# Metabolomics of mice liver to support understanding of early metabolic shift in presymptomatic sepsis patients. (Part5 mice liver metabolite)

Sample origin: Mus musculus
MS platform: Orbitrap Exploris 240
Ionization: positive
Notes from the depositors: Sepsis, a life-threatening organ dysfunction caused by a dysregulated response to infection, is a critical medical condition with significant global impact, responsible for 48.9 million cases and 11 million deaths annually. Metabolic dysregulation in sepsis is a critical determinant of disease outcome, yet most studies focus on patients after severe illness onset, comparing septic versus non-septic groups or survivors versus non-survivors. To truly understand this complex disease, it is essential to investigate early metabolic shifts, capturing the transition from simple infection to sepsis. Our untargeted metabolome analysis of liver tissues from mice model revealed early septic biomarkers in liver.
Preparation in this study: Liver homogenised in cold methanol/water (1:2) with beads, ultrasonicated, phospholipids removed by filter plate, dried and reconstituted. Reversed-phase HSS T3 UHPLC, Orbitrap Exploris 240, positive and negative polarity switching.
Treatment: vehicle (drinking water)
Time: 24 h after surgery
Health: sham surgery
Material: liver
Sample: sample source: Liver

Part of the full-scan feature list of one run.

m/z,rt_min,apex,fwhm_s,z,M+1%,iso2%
232.129,4.65,2.3e5,2,-,-,-
214.119,4.65,1.9e5,3,-,-,-
215.103,4.65,1.8e5,4,-,-,-
342.177,4.65,9.0e4,3,-,-,-
338.182,4.66,5.4e5,4,1,17,-
247.129,4.66,4.8e5,3,-,-,-
74.096,4.66,3.0e5,8,-,-,-
268.500,4.66,2.1e5,3,-,-,-
278.117,4.66,2.0e5,3,-,-,-
86.060,4.66,1.8e5,4,-,-,-
210.112,4.66,1.7e5,8,-,-,-
402.246,4.66,1.1e5,2,-,-,-
338.075,4.67,7.3e5,3,-,-,-
112.051,4.67,2.6e5,4,-,-,-
196.181,4.67,2.4e5,3,-,-,-
136.062,4.67,1.0e5,21,-,-,-
383.138,4.68,1.9e5,3,-,-,-
264.873,4.68,1.8e5,26,-,-,-
114.066,4.68,8.4e4,24,-,-,-
359.204,4.70,4.9e5,2,-,-,-
204.134,4.70,3.4e5,3,-,-,-
96.044,4.71,1.8e5,30,-,-,-
303.166,4.71,1.6e5,3,-,-,-
117.959,4.72,1.0e6,41,-,-,-
145.037,4.72,2.4e5,3,-,-,-
386.921,4.72,1.0e5,3,-,-,-
345.028,4.73,3.2e5,3,-,-,-
260.197,4.73,3.1e5,3,-,-,-
347.028,4.73,2.9e5,3,-,-,-
202.004,4.73,2.1e5,5,-,-,-
79.042,4.73,2.1e5,3,-,-,-
222.980,4.73,1.7e5,3,-,-,-
159.013,4.73,1.3e5,105,-,-,-
240.991,4.73,1.2e5,3,-,-,-
368.910,4.73,1.1e5,3,-,-,-
204.002,4.73,9.4e4,5,-,-,-
215.139,4.74,3.9e5,4,-,-,-
73.969,4.74,1.9e5,37,-,-,-
252.123,4.74,1.8e5,9,1,18,-
250.144,4.74,1.6e5,9,-,-,-
294.181,4.75,5.6e5,4,-,-,-
251.106,4.75,1.8e5,3,-,-,-
172.170,4.75,7.8e4,14,-,-,-
211.033,4.78,4.7e5,4,-,-,-
267.134,4.78,3.8e5,3,-,-,-
88.076,4.78,2.6e5,66,-,-,-
158.154,4.78,1.6e5,14,-,-,-
300.084,4.79,9.6e5,3,-,-,-
202.107,4.79,3.6e5,3,-,-,-
166.072,4.79,1.9e5,4,-,-,-
162.149,4.79,8.8e4,4,-,-,-
118.086,4.80,9.9e5,18,-,-,-
303.145,4.80,3.7e5,4,1,19,-
159.065,4.80,2.2e5,4,-,-,-
112.051,4.80,1.7e5,4,-,-,-
233.113,4.80,1.6e5,4,-,-,-
339.059,4.81,8.2e5,3,-,-,-
126.066,4.81,3.5e5,3,-,-,-
291.105,4.81,1.8e5,3,-,-,-
72.044,4.81,1.6e5,4,-,-,-
97.028,4.81,1.6e5,3,-,-,-
177.076,4.81,1.3e5,9,-,-,-
236.128,4.83,3.3e5,9,1,16,-
408.711,4.83,1.5e5,2,-,-,-
114.055,4.83,1.3e5,4,-,-,-
245.161,4.84,3.3e5,3,-,-,-
156.138,4.85,1.8e5,4,-,-,-
132.958,4.86,7.6e5,36,-,-,-
238.093,4.86,4.7e5,3,-,-,-
260.075,4.86,1.9e5,3,-,-,-
215.103,4.86,1.6e5,3,-,-,-
260.149,4.86,1.3e5,3,-,-,-
114.066,4.86,8.1e4,3,-,-,-
252.159,4.87,1.0e6,7,1,15,-
205.118,4.88,3.2e5,4,-,-,-
196.097,4.90,3.5e5,3,-,-,-
172.133,4.90,1.4e5,3,-,-,-
217.057,4.91,9.5e5,3,-,-,-
174.051,4.91,7.1e5,3,-,-,-
254.038,4.91,6.2e5,3,-,-,-
287.039,4.91,4.4e5,3,-,-,-
249.083,4.91,8.4e4,3,-,-,-
164.057,4.92,7.5e5,3,-,-,-
186.039,4.92,1.5e5,3,-,-,-
359.240,4.92,7.9e4,4,-,-,-
261.144,4.93,9.5e5,3,1,12,-
251.064,4.93,5.4e5,3,-,-,-
165.041,4.93,4.4e5,3,-,-,-
154.050,4.93,3.9e5,3,-,-,-
260.197,4.93,3.6e5,2,-,-,-
113.035,4.93,2.4e5,3,-,-,-
117.055,4.93,1.4e5,16,-,-,-
168.066,4.93,1.3e5,4,-,-,-
175.048,4.95,2.8e5,3,-,-,-
166.050,4.95,1.4e5,4,-,-,-
238.144,4.96,2.9e5,14,-,-,-
178.123,4.96,1.2e5,11,1,14,-
432.220,4.96,1.0e5,3,-,-,-
118.086,4.97,9.8e5,9,-,-,-
69.045,4.97,4.8e5,17,-,-,-
